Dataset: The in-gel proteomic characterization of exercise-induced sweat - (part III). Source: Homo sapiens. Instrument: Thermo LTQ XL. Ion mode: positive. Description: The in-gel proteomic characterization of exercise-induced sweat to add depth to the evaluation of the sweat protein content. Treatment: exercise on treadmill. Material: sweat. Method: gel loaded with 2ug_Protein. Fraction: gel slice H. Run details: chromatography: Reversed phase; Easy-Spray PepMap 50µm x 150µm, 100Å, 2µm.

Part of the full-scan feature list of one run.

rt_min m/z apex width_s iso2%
31.77 674.078 8.4e4 40 -
31.77 665.681 7.6e4 23 -
31.77 539.263 3.9e4 40 -
31.90 913.904 3.6e5 32 -
32.03 1272.533 1.0e5 33 -
32.03 1281.548 4.8e4 41 -
32.03 688.815 3.7e4 65 -
32.16 685.828 3.3e5 41 -
32.16 1191.507 9.4e4 41 -
32.16 1085.501 9.2e4 33 25
32.16 800.370 7.7e4 33 -
32.16 694.365 4.3e4 33 -
32.44 875.923 8.0e4 25 -
32.44 1110.480 6.7e4 33 -
32.58 680.818 3.2e5 41 -
32.58 1360.627 5.8e4 40 -
32.58 716.347 5.7e4 25 -
32.58 852.466 5.3e4 41 -
32.58 691.809 5.2e4 25 -
32.58 1075.481 3.8e4 33 -
32.58 790.350 3.6e4 49 -
32.72 1049.506 4.3e4 33 -
32.72 699.790 3.8e4 33 -
32.85 1207.240 2.0e6 24 -
32.85 905.681 6.9e5 32 -
32.85 1220.222 6.6e4 32 -
32.85 1216.234 6.4e4 47 -
32.85 1193.512 4.0e4 49 -
32.85 1096.532 3.8e4 40 -
32.85 915.549 3.6e4 44 -
32.98 687.356 1.3e6 31 -
32.98 1012.601 3.1e5 47 18
32.98 698.347 9.9e4 31 -
32.98 1373.707 9.7e4 31 33
32.98 706.330 6.7e4 31 -
32.98 802.465 6.3e4 31 -
32.98 362.112 6.0e4 38 -
32.98 1340.157 5.3e4 49 -
32.98 506.803 5.1e4 51 -
32.98 811.910 4.3e4 72 -
32.98 689.377 4.0e4 53 -
32.98 699.331 3.6e4 51 -
33.24 751.881 2.5e5 28 -
33.24 749.873 4.6e4 42 -
33.24 1036.586 3.8e4 43 -
33.36 737.704 7.1e6 20 -
33.36 1106.053 1.8e6 20 -
33.36 878.434 1.7e6 27 -
33.36 779.366 1.2e6 34 -
33.36 732.364 8.4e5 20 -
33.36 1091.546 8.0e5 20 -
33.36 663.380 6.6e5 20 -
33.36 774.866 1.4e5 27 -
33.36 1291.625 1.0e5 34 -
33.45 1120.561 3.5e5 34 -
33.45 670.925 1.4e5 20 -
33.45 670.724 1.2e5 27 -
33.45 671.125 8.2e4 20 -
33.45 838.154 6.9e4 34 -
33.45 838.405 6.1e4 34 -
33.45 831.461 5.7e4 42 -
33.45 670.524 5.7e4 20 -
33.45 994.512 5.1e4 130 -
33.57 742.376 2.6e6 21 -
33.57 883.893 4.3e5 21 -
33.57 1113.061 4.1e5 21 -
33.57 942.505 4.1e5 21 -
33.57 524.586 5.5e4 21 -
33.57 595.304 3.4e4 28 -
33.69 747.048 1.4e5 28 -
33.80 897.909 6.1e6 21 -
33.80 777.386 5.2e5 21 -
33.80 908.899 2.9e5 21 -
33.80 890.471 2.2e5 29 -
33.80 690.355 2.0e5 21 -
33.80 905.346 1.5e5 21 -
33.80 1003.554 1.5e5 21 -
33.80 888.904 1.2e5 21 -
33.80 919.891 1.2e5 21 -
33.80 447.255 1.1e5 29 -
33.80 1018.431 9.6e4 29 -
33.80 792.263 8.9e4 29 -
33.80 916.881 8.4e4 21 -
33.80 598.941 5.8e4 21 -
33.80 862.390 5.1e4 21 -
33.80 924.866 4.0e4 37 -
33.92 681.308 1.8e5 37 -
33.92 1361.616 4.4e4 64 -
34.18 805.457 2.6e5 32 -
34.18 835.954 8.5e4 24 -
34.31 994.011 8.4e4 105 -
34.45 913.895 2.2e5 24 -
34.45 683.348 5.7e4 48 -
34.45 683.097 4.2e4 32 -
35.11 669.364 6.8e4 32 -
35.25 879.173 6.2e4 25 -
35.25 703.339 5.4e4 33 -
35.39 970.969 4.6e5 40 -
35.52 704.869 3.6e5 24 -
35.52 868.927 6.8e4 24 -
35.66 656.818 6.6e4 50 -
35.66 656.567 4.2e4 50 -
35.79 805.924 1.7e5 25 -
35.79 1241.042 3.8e4 34 -
35.93 682.837 8.7e4 26 -
35.93 942.978 6.7e4 34 -
35.93 760.368 5.4e4 49 -
36.08 1050.504 6.7e4 25 -
36.08 1160.516 6.2e4 34 -
36.08 961.962 5.8e4 25 -
36.22 907.449 4.8e4 24 -
36.22 833.896 4.1e4 32 -
36.36 761.729 2.0e6 24 -
36.36 756.058 3.2e5 24 -
36.36 605.302 1.8e5 41 -
36.36 994.508 1.5e5 24 -
36.36 873.434 1.1e5 32 -
36.36 956.429 9.1e4 24 -
36.36 873.935 5.7e4 58 -
36.48 743.892 5.2e4 32 -
36.48 903.432 4.8e4 40 -
36.48 762.971 4.4e4 32 -
36.48 903.181 3.9e4 49 -
36.48 763.171 3.7e4 32 -
36.62 692.127 6.1e4 24 -
36.62 768.059 5.5e4 40 -
36.62 1089.018 5.4e4 24 -
36.62 869.184 4.9e4 24 -
36.62 766.401 4.2e4 24 -
36.75 711.715 6.1e4 25 -
36.89 993.510 1.4e5 32 -
37.29 807.396 1.4e5 25 -
37.42 1086.023 2.7e5 25 -
37.42 1110.533 1.8e5 25 -
37.42 1097.511 4.4e4 41 -
37.42 815.067 4.1e4 33 -
37.42 1017.017 3.5e4 33 -
37.57 1207.573 4.6e4 50 -
37.70 961.462 6.8e5 50 -
37.70 1096.536 1.6e5 25 -
37.70 962.970 1.1e5 25 -
37.70 744.073 8.5e4 25 -
37.70 731.359 7.0e4 25 -
37.70 903.434 6.3e4 82 -
37.70 732.028 4.3e4 25 -
37.85 762.393 5.8e5 33 -
37.85 910.243 1.1e5 25 -
37.85 728.396 1.1e5 25 -
37.85 728.196 1.1e5 41 -
37.85 909.993 9.8e4 25 -
37.85 1143.086 8.5e4 33 -
37.85 727.995 8.1e4 42 -
37.85 728.597 7.7e4 33 -
37.85 728.797 6.6e4 33 -
37.85 1143.588 5.4e4 33 -
37.85 1201.571 5.2e4 41 -
37.85 909.742 4.8e4 33 -
37.85 910.745 4.8e4 33 -
37.85 1210.581 3.9e4 33 -
37.85 1075.586 3.7e4 33 -
37.99 961.659 5.2e5 90 -
37.99 961.859 3.8e5 90 -
37.99 961.258 3.0e5 82 -
37.99 962.059 2.2e5 98 -
37.99 961.058 1.3e5 82 -
37.99 1201.822 5.1e4 90 -
37.99 991.657 4.9e4 73 -
37.99 767.063 4.5e4 33 -
38.12 1104.054 1.5e5 33 -
38.12 910.963 6.5e4 24 -
38.12 980.451 3.8e4 65 -
38.25 902.122 5.7e5 24 -
38.25 862.111 1.2e5 24 -
38.25 1044.476 8.3e4 24 -
38.25 1292.665 7.6e4 32 -
38.25 729.379 5.6e4 24 -
38.25 1294.168 5.3e4 32 -
38.25 972.498 4.5e4 24 -
38.39 937.997 1.5e5 24 -
38.39 1203.574 9.7e4 49 -
38.39 903.183 6.9e4 40 -
38.52 964.261 5.3e5 80 -
38.52 964.061 3.7e5 40 7
38.52 801.946 3.2e5 23 -
38.52 839.442 2.4e5 32 -
38.52 839.191 1.6e5 32 -
38.52 1049.548 7.8e4 23 -
38.52 801.428 7.0e4 23 -
38.52 992.489 5.7e4 72 -
38.52 928.523 5.5e4 32 -
38.52 1205.325 5.2e4 65 -
38.52 835.438 4.9e4 32 -
38.52 650.014 3.6e4 64 -
38.52 1201.321 3.4e4 113 -
38.65 973.514 9.8e5 88 -
38.65 964.462 5.9e5 57 -
38.65 964.662 4.1e5 89 -
38.65 964.862 2.7e5 64 -
38.65 963.861 1.6e5 32 -
38.65 787.407 1.3e5 24 -
